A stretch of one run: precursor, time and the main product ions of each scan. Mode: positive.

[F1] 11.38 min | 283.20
88.9136:55 133.0940:100 177.0177:60 195.0447:12 221.1953:7 239.0290:18 265.0853:5

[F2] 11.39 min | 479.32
133.0154:14 177.0402:25 195.0738:6 196.7852:3 221.0154:11 239.2048:6 241.2388:5 265.1347:8 283.1237:100 285.1000:37 329.0577:31 391.2787:12 435.2718:16 442.0077:7

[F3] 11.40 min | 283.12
88.9238:57 133.0556:84 151.0870:4 177.0827:100 195.0146:25 221.1264:4 239.1050:15

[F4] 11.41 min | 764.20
305.1719:4 307.3184:4 309.3162:6 333.1851:8 335.1488:23 336.2875:5 337.2428:23 493.4638:7 566.4784:6 567.4725:24 583.5243:14 584.5558:24 585.4146:100 729.3796:12

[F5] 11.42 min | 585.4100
257.1570:4 259.2234:7 273.2319:5 309.2397:6 311.3124:4 313.3376:4 337.3598:8 367.4448:5 395.2316:5 413.4626:4 431.2676:4 443.3010:4 461.4084:5 465.3543:4 469.2311:4 475.4212:15 492.4282:8 493.3950:81 501.4185:5 510.4125:6 511.3632:13 515.3947:5 529.3503:6 541.5547:4 548.6462:6 557.4534:7 566.6785:25 567.5309:100

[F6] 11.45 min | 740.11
259.2439:5 283.1192:5 285.2445:58 311.2587:7 312.2194:3 313.2430:28 333.1864:16 543.4117:22 559.3431:9 560.6227:14 561.4617:100 705.5204:8 723.2020:4

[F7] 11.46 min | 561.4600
161.2117:5 173.2125:4 175.2092:10 231.2061:11 241.2158:26 259.2103:47 284.1604:3 285.2918:100 313.3558:11 315.3259:8 331.1786:4 333.2986:42 334.2480:5 542.7308:11 543.5126:52

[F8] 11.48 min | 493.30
177.0592:25 195.1091:6 221.0071:7 239.0994:4 255.2734:5 265.0709:6 283.0667:100 299.1373:38 343.0345:28 405.2866:14 449.3360:13 457.0500:5 474.7646:5

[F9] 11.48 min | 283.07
88.9156:60 133.0335:100 177.0330:90 195.1649:14 221.0762:6 239.0486:23

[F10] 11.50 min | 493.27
176.9819:32 195.1436:7 221.0777:8 239.1590:4 255.1995:8 265.1149:8 283.1089:100 299.1505:41 343.1226:30 405.2856:15 449.3465:23

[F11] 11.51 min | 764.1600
231.1972:4 305.2366:5 307.1890:7 309.2661:9 333.2059:13 334.4098:7 335.1915:32 336.2566:6 337.2520:35 473.3938:3 489.4343:4 491.3171:4 493.3519:7 565.2631:9 566.4445:8 567.4960:23 583.3786:42 584.4139:32 585.4012:100 727.2587:6 728.3893:5 729.4402:11

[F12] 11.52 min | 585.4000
187.1358:4 213.1269:4 231.2220:4 259.1761:4 295.2929:5 297.2402:6 299.2896:5 308.3710:5 309.2416:7 311.2245:5 313.3350:4 335.2235:5 336.6505:5 337.4007:11 349.2010:5 353.3052:4 409.3597:11 447.3873:5 459.3651:4 475.3811:22 487.4738:7 492.3797:17 493.4159:65 501.4051:4 511.4711:17 549.6395:6 566.4114:20 567.4595:100

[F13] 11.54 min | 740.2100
259.1671:7 285.1780:56 311.3119:5 313.2836:19 333.1775:14 543.4960:21 559.7318:5 561.2955:100 705.3957:9 722.9921:5

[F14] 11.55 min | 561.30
160.9570:7 175.2233:10 189.1497:3 213.1920:4 231.1667:9 241.2019:33 242.2733:3 259.1328:48 285.1839:100 313.2560:9 315.2269:8 333.3206:33 487.3879:4 542.6525:9 543.4797:43

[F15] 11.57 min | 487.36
192.1714:11 198.1110:19 279.1132:21 293.0734:27 294.1115:14 316.0537:12 359.2743:17 360.3228:19 361.1595:12 372.3387:30 394.2952:20 395.0399:25 395.7213:14 409.3978:43 411.2841:33 412.0220:20 427.1252:40 430.1751:14 431.5170:23 441.2436:36 443.3575:25 450.9718:100 451.6554:39 452.2851:57 459.1327:25 468.2489:36 469.2524:100 471.0525:15

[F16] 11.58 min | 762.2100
231.1821:3 305.1500:7 307.1778:11 333.2476:26 334.3677:5 335.2188:41 337.3586:7 473.4306:4 491.2484:13 564.7141:3 565.4041:16 581.3304:10 582.4260:12 583.3741:100 726.6548:3 727.4165:8

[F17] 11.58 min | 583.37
211.2040:7 229.0746:8 234.9916:10 241.2061:6 243.1226:8 307.2400:8 313.2397:8 317.2896:6 331.3531:9 333.3125:10 334.3613:8 335.3177:16 337.2925:8 351.2921:9 387.2150:6 389.2321:9 393.1744:9 403.3225:7 407.1957:9 447.4791:9 449.2922:9 461.3259:6 473.4182:23 490.6887:9 491.4146:69 509.4130:21 564.7918:9 565.4619:100

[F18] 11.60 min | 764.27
305.2499:4 307.2143:6 309.3068:8 333.2115:9 334.2566:5 335.2802:28 336.2944:9 337.2321:33 489.2733:7 491.4785:3 492.4601:3 493.4918:6 517.3019:4 565.3563:6 566.5499:8 567.5400:21 583.4793:34 584.4300:31 585.4880:100 727.2847:4 728.3959:7 729.3642:10

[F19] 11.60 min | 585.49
211.1280:5 229.2024:5 231.1187:5 259.2118:6 299.2205:5 305.3151:5 309.3208:6 311.3099:5 313.2766:5 331.2278:5 333.2268:10 336.1159:5 337.2780:8 377.3331:5 395.4049:5 447.3015:5 457.1328:5 474.4026:7 475.4119:21 487.2726:10 492.4332:29 493.4766:65 501.4584:8 510.3193:12 511.3907:18 549.4180:6 566.3745:48 567.3308:100

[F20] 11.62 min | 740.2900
259.1956:5 285.1521:65 311.1821:7 312.2050:5 313.3298:19 333.2170:20 542.5565:5 543.3758:22 559.5283:5 560.5252:21 561.4000:100 704.7896:4 705.5182:7 723.0911:7

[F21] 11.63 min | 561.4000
161.1407:9 175.0887:10 231.1325:9 241.2097:37 259.1136:50 283.2539:4 284.2047:4 285.3281:100 305.2275:4 311.3536:6 315.1840:4 333.2356:43 451.5203:6 469.4577:6 542.3709:10 543.4848:57

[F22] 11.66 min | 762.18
231.1769:3 305.2355:11 306.2721:3 307.1769:11 333.1765:32 334.1949:5 335.2304:51 337.2847:5 473.3734:5 491.3278:13 509.4746:3 564.9329:10 565.5596:14 581.3398:20 582.4971:23 583.4116:100 725.2952:4 726.5452:5 727.3622:14 744.0940:3 745.2407:5

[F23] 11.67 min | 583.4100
211.1724:6 241.2356:8 259.0882:8 267.1188:6 285.1552:12 306.3768:6 307.2404:11 333.3486:11 335.2544:10 337.3268:11 363.2410:6 381.2100:6 391.4041:6 421.2789:7 433.1965:8 445.3850:6 473.4468:26 481.4077:6 485.4153:9 490.4185:6 491.3614:79 499.4132:10 509.4416:18 513.4965:6 527.3467:6 547.4668:10 564.3314:12 565.4193:100

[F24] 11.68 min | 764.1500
305.1953:8 307.2800:14 308.2097:6 309.1688:8 333.2264:21 334.2236:7 335.2397:53 336.2078:16 337.2081:26 338.3449:3 473.3356:5 474.3855:3 489.3603:13 491.4398:9 492.3688:6 493.3376:5 517.3689:5 565.4134:17 566.3792:15 567.4482:15 583.3511:100 584.4167:63 585.4470:63 727.3288:13 728.3978:9 729.3381:7 745.0235:8

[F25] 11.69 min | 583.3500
231.1301:6 241.0705:8 257.3241:6 269.0549:7 307.2408:12 309.2321:8 331.2297:6 332.8712:6 334.7254:9 337.3335:8 341.4089:8 351.2921:5 367.0121:9 371.4335:5 375.4092:6 389.3167:8 395.3588:7 421.4556:8 431.4804:7 473.3483:18 474.4027:14 485.3339:5 491.4535:60 492.4323:40 501.3494:6 509.5064:20 565.3688:100 566.4550:56

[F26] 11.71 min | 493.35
177.0690:35 195.1111:4 210.8921:4 221.0836:9 239.0352:7 255.1338:8 264.9889:9 283.1362:100 284.1677:3 299.1323:38 343.0468:31 405.3625:18 449.2876:14 457.1408:5 474.6877:6

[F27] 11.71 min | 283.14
88.9927:49 133.0411:96 134.0120:9 176.9710:100 179.0227:4 195.0274:23 220.9894:6 239.1458:15 265.0615:8

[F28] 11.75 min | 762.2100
231.2213:4 241.2058:3 305.1700:15 306.1377:4 307.1605:10 333.1675:39 334.1958:8 335.2292:48 337.3420:7 473.4066:5 489.4060:4 491.3802:10 563.3653:7 565.4034:20 581.3865:33 582.4273:22 583.3825:100 709.4268:3 725.2454:7 726.3281:5 727.3450:14

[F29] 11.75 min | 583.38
212.8863:6 229.1488:7 231.2112:5 239.1362:6 241.1880:12 259.1060:6 305.2725:7 307.2552:10 309.2008:9 333.3292:8 335.2632:18 337.3889:7 351.2664:6 363.3510:6 379.2717:7 445.3715:6 457.4108:5 471.2604:6 473.4534:26 481.5459:7 490.2662:10 491.4146:77 499.0637:8 509.5160:26 527.4352:7 547.3705:12 564.3557:20 565.4386:100

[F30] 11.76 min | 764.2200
231.2040:4 305.1610:6 307.1962:12 308.2040:6 309.2686:5 333.1803:22 334.1985:8 335.2205:60 336.2400:23 337.2739:20 338.2831:4 473.3776:5 489.2261:21 491.3228:10 492.3911:6 493.3694:3 517.2597:11 565.3091:20 566.4105:16 567.4443:9 583.3763:100 584.3935:81 585.4508:37 727.2839:15 728.3004:10 729.4379:5 745.2863:6 746.2809:4

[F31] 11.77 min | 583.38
211.0618:6 261.3066:5 305.2726:7 307.2184:8 308.2569:5 325.1746:5 333.2633:9 335.2159:13 336.1821:7 337.2827:6 379.4180:6 393.3414:7 433.5267:5 455.5081:6 456.6981:6 469.3355:9 472.3931:8 473.4252:23 474.4100:27 491.3920:69 492.4341:52 500.4588:6 509.3930:11 510.3406:11 513.3578:7 527.2644:5 565.3633:92 566.3881:100

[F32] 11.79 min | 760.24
231.1989:4 241.2227:6 259.2103:3 305.2264:32 331.2954:4 333.1777:65 335.3072:10 467.2990:4 471.3282:5 489.3481:10 563.4498:20 581.3880:100 725.2729:19 743.0075:6

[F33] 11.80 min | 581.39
185.1086:10 187.0215:10 213.1318:13 215.1688:11 229.0034:29 231.0948:13 237.0259:16 239.1714:8 241.2112:25 259.2990:16 303.2686:9 305.1909:26 307.1880:14 315.2761:12 331.1365:28 333.2910:18 335.1685:17 349.3298:9 361.2759:10 375.2670:11 379.3032:9 391.4208:9 393.2632:10 461.3409:9 471.3527:23 489.3679:56 507.4615:26 563.4520:100

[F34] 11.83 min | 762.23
229.1868:3 231.2112:4 241.1799:4 305.1873:18 306.2000:5 307.2966:7 333.1838:45 334.1986:12 335.3225:53 337.2301:7 467.2485:3 471.4236:3 473.4185:5 489.3493:4 491.4828:13 563.4100:5 564.5135:6 565.4642:21 581.3779:44 582.3757:26 583.4930:100 725.3143:6 726.4212:6 727.4205:13 743.1960:4 745.3403:4

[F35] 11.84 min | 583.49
213.0701:7 215.1059:11 229.1790:7 241.0188:8 242.1998:7 243.1402:10 253.1775:8 259.2975:6 305.2576:8 307.2938:17 311.3475:7 321.2556:7 325.3862:6 331.1996:8 333.2178:17 335.3049:23 337.2169:10 359.3514:7 403.2809:8 455.4579:8 473.4299:36 485.2946:8 490.5515:23 491.3505:94 509.4536:17 513.3486:9 564.5163:43 565.4702:100

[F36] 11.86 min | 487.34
197.9892:10 210.9998:14 213.0461:10 217.0660:11 291.3169:16 298.3251:9 302.9281:9 305.3353:9 315.2126:9 335.3553:33 377.2758:48 379.0996:9 382.4572:13 393.6513:16 395.3508:83 396.3707:21 401.9906:10 415.1508:8 417.3321:16 433.2769:27 441.2210:11 442.0461:14 443.4725:19 451.3810:16 458.4749:10 468.3023:34 469.3844:100 470.3554:28

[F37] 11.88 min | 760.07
241.2505:3 305.1454:34 307.1930:3 331.2762:4 333.3043:60 335.2736:8 471.3492:7 489.3471:11 507.3828:3 563.4235:16 581.3936:100 725.4317:15 743.2818:5

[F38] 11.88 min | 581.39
211.1230:9 213.2034:9 229.2010:11 231.0104:14 239.1784:9 241.1718:34 257.1071:13 259.1531:20 265.2226:10 305.2128:37 307.2656:14 321.2247:9 325.2110:10 329.1883:11 331.0875:12 333.1746:38 335.1607:20 349.1410:11 373.3530:9 381.3647:10 401.1680:16 433.3385:11 445.4250:9 471.3137:35 489.3845:65 507.3558:29 525.4279:9 563.4890:100

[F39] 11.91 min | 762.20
229.0578:4 231.1529:6 241.1545:6 305.1998:44 306.1611:11 307.3104:10 331.2263:5 333.2059:77 334.2347:24 335.2426:44 336.2740:5 337.3102:5 467.2546:4 471.4594:6 473.3943:4 489.3044:11 490.4244:7 491.3763:10 563.3737:15 564.3542:9 565.4554:16 581.3806:100 582.4071:70 583.3985:68 725.3057:16 726.3661:10 727.3226:10 743.2884:8

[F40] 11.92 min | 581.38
213.1249:11 215.2109:11 227.1559:10 231.1173:28 239.1283:11 241.0678:27 243.1844:11 257.1913:13 259.1997:18 305.1813:32 306.2440:10 307.2109:11 333.3060:36 335.3077:26 336.3320:10 337.3304:10 365.4505:14 387.8221:12 454.5251:13 471.3597:35 472.5571:18 489.2980:85 490.3496:47 497.0871:21 507.4454:18 553.3625:12 563.4520:100 564.5023:48

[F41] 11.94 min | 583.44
211.1372:4 229.1153:7 231.2116:9 241.1152:4 243.1861:4 305.2234:3 307.2991:4 331.2603:5 333.2551:10 334.3513:6 335.2370:17 336.2354:4 337.2594:8 393.3889:5 447.2892:3 472.3925:5 473.3507:20 474.3892:4 490.3422:13 491.3492:46 492.3945:12 499.3480:5 509.4829:14 513.4086:4 527.4941:3 564.4003:25 565.3614:100 566.4380:17

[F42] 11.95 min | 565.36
213.2641:5 223.1476:5 238.9915:6 249.1163:5 251.3069:5 253.1525:5 281.0183:7 313.1103:6 315.3282:5 337.3472:10 347.3945:5 351.1978:5 423.4916:5 441.2681:9 445.2174:13 472.3403:17 473.3442:66 474.3232:14 481.2431:8 490.2910:22 491.3527:100 492.3796:22 508.3958:7 509.4748:46 510.4846:7 546.3307:6 547.4176:27 548.3500:6

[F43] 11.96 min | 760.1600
231.2216:4 241.1985:5 305.1781:33 331.2222:3 333.2610:58 335.2774:9 471.3856:5 489.4330:10 563.4385:16 581.3424:100 725.2686:16 743.2747:5

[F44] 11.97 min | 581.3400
161.0669:8 211.0920:10 213.2681:10 229.2069:10 231.2208:16 239.1059:21 241.2459:24 243.0926:9 253.0853:12 257.2689:17 303.2119:10 305.1713:17 307.2696:16 319.2899:9 321.3868:9 331.2388:28 333.2433:47 335.2395:18 337.3093:13 347.2452:11 361.3751:9 363.1958:11 365.2952:14 391.2980:9 471.3236:40 489.3532:80 507.3500:19 563.3887:100

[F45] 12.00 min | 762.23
231.1520:5 241.1306:4 243.2217:4 259.2619:3 305.1848:40 306.2459:13 307.3320:7 331.2664:4 333.2184:79 334.2305:24 335.2036:36 471.3302:4 472.3489:4 489.3594:10 490.3472:7 491.4092:7 563.3732:14 564.3725:13 565.4026:10 581.3708:100 582.4078:74 583.4266:54 725.3607:20 726.3410:13 727.4359:6 742.2087:4 743.1414:11 744.1588:3

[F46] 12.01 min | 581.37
225.1478:10 231.1941:14 237.0969:10 241.2444:26 243.2676:14 259.1306:11 265.1562:15 281.1721:8 305.2419:14 307.0809:16 311.3126:8 331.2428:14 333.3691:21 335.3160:19 361.2635:9 401.2272:13 405.3339:9 469.3904:10 471.4883:27 472.4592:17 489.3148:51 490.3293:38 497.3633:14 507.3134:26 508.3397:12 511.4536:9 563.3621:100 564.4189:63

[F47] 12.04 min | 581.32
211.1489:7 215.1094:6 229.0752:9 231.1417:10 239.1864:7 241.2672:12 243.2653:5 257.2239:8 259.2211:9 303.2313:5 305.2754:13 307.2131:7 331.2657:13 333.1942:32 335.2380:20 337.2982:5 351.3251:5 393.3588:5 453.4782:5 471.2956:27 472.3630:5 489.3718:50 490.3566:8 497.3585:7 507.2401:16 525.3383:4 563.3568:100 564.4531:15

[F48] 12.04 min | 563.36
208.9237:5 229.2208:9 235.2452:6 249.2905:11 265.1252:8 279.1633:6 303.2011:5 305.3420:8 309.1255:6 333.1848:5 335.2476:8 349.2983:10 365.0853:5 373.1548:9 387.3585:7 389.3218:9 393.3749:10 401.2255:6 443.4764:6 447.4642:6 453.3282:13 471.3994:75 472.4259:6 489.3237:100 490.2952:10 507.3427:34 508.3774:8 545.5240:17

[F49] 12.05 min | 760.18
231.1509:4 241.2387:5 259.1944:3 305.2621:35 307.1434:4 331.2056:5 333.2211:66 335.1989:11 471.2881:6 489.4589:10 563.3934:17 580.8622:7 581.4705:100 725.3417:17 743.2459:3

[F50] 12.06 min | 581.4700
211.1124:10 213.2247:8 229.0879:9 231.1796:16 241.1804:19 243.0235:8 253.1462:8 255.1738:9 257.1951:10 259.2344:15 277.1698:9 305.1605:22 307.2532:10 309.1428:8 321.2111:9 331.2776:14 333.2904:27 335.1581:21 349.3114:8 375.3571:8 419.3837:8 429.1017:9 467.4075:8 471.3239:30 489.3491:81 507.4038:22 545.3500:12 563.4153:100

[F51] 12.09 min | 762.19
231.2190:6 241.2667:4 305.1869:46 306.1901:12 307.1437:5 331.2807:5 333.1694:84 334.2351:24 335.2587:32 467.1595:5 471.2844:7 472.4246:4 489.3337:12 490.3726:6 491.4138:6 563.4024:16 564.4285:15 565.4698:6 581.3661:100 582.4203:75 583.3607:47 725.2762:19 726.3117:12 727.4827:5 742.7498:5 743.3840:6 744.2280:5

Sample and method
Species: Ostreococcus marinus
Acquired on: LTQ XL
Preparation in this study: Total lipid extracts of phytoplankton cultures analysed by LC-MS on an LTQ XL in positive ion mode.
Study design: Total lipid extracts of five marine eukaryotic phytoplankton cultures were profiled by intact polar lipid mass spectrometry in positive mode. The design compares lipid profiles across different phytoplankton species, with one Pelagomonas culture grown without iron.
This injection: extract: total lipid extract; method: LTQ XL, positive mode
Project: Eukaryotic marine phytoplankton cultures total lipid extracts positive mode
Tags: intact polar lipids, eukaryotic marine phytoplankton, phytoplankton cultures, lipids
